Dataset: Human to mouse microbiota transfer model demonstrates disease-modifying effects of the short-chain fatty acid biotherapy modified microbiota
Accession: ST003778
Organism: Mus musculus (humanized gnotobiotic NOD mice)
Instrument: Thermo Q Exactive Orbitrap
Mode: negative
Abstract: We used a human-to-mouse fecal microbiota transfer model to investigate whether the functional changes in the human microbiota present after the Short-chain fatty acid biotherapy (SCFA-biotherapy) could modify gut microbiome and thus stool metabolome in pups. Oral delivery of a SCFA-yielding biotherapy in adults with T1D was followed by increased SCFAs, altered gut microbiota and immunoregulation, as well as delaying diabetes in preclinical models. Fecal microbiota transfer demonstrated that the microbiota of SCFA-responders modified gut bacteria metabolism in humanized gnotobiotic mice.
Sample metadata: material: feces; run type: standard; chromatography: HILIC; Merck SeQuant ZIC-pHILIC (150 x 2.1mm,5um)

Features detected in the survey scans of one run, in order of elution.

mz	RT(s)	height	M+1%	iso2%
90.971	8	1.4e5	-	-
133.052	22	6.4e4	-	-
130.041	34	1.5e5	-	-
122.036	34	1.5e5	-	-
133.052	34	1.5e5	-	-
186.078	34	1.4e5	-	-
159.067	34	1.4e5	-	-
123.056	34	1.3e5	-	-
110.036	34	1.3e5	-	-
131.036	34	1.3e5	-	-
138.067	34	1.3e5	-	-
124.051	34	1.2e5	-	-
97.041	34	1.1e5	-	-
147.067	34	1.1e5	-	-
175.062	34	9.9e4	-	-
118.041	34	9.8e4	-	-
177.078	34	9.7e4	-	-
105.046	34	9.4e4	-	-
134.036	34	9.2e4	-	-
95.025	34	8.5e4	-	-
173.083	34	8.3e4	-	-
134.072	34	7.6e4	-	-
107.025	34	7.5e4	-	-
162.067	34	7.2e4	-	-
189.078	34	6.9e4	-	-
172.063	34	6.6e4	-	-
99.020	34	6.4e4	-	-
198.078	34	6.1e4	-	-
121.041	34	5.6e4	-	-
187.062	34	5.4e4	-	-
144.057	34	4.9e4	-	-
161.047	34	4.5e4	-	-
138.031	34	4.2e4	-	-
125.035	34	3.7e4	-	-
210.079	34	3.5e4	-	-
173.046	34	3.0e4	-	-
90.971	37	1.3e5	-	-
131.036	39	7.9e4	-	-
90.971	41	1.4e5	-	-
101.981	55	1.3e5	-	-
132.057	68	7.0e4	-	-
163.062	68	5.6e4	-	-
87.045	70	5.3e4	-	-
121.052	79	6.7e4	-	-
107.044	89	4.4e4	-	-
90.971	97	1.4e5	-	-
132.057	101	1.2e5	-	-
136.052	101	1.1e5	-	-
163.062	101	1.0e5	-	-
145.052	101	9.8e4	-	-
92.025	101	8.4e4	-	-
148.052	101	7.3e4	-	-
150.067	101	6.4e4	-	-
110.036	101	6.2e4	-	-
133.052	101	6.2e4	-	-
122.036	101	5.8e4	-	-
138.067	101	5.8e4	-	-
121.052	101	5.4e4	-	-
186.078	101	4.8e4	-	-
105.046	101	4.6e4	-	-
177.078	101	4.1e4	-	-
147.067	101	3.3e4	-	-
288.886	103	3.0e4	-	-
132.057	108	1.1e5	-	-
145.052	108	8.2e4	-	-
120.057	108	5.9e4	-	-
121.052	108	5.3e4	-	-
138.067	108	4.1e4	-	-
130.041	108	3.9e4	-	-
90.971	114	1.4e5	-	-
100.988	128	3.4e4	-	-
107.044	132	3.4e4	-	-
100.988	152	3.6e4	-	-
121.052	168	5.0e4	-	-
132.057	170	8.8e4	-	-
107.036	172	1.3e5	-	-
101.981	175	1.0e5	-	-
90.971	176	1.4e5	-	-
666.059	183	1.2e5	49	15
736.137	183	4.1e4	-	-
473.282	189	3.4e4	-	-
393.231	190	1.0e5	-	-
441.203	191	5.4e4	-	-
337.205	192	1.3e5	-	-
421.226	192	9.7e4	-	-
381.231	193	9.0e4	16	-
459.327	193	4.8e4	-	-
425.258	193	4.2e4	-	-
441.252	195	9.7e4	-	-
371.112	195	3.1e4	-	-
394.234	195	3.0e4	-	-
354.203	197	6.7e4	-	-
485.279	197	5.6e4	-	-
91.022	198	6.2e4	-	-
311.295	198	5.0e4	-	-
298.156	198	4.7e4	-	-
413.284	198	4.5e4	-	-
398.229	198	4.3e4	-	-
427.300	198	4.2e4	-	-
214.833	198	3.7e4	-	-
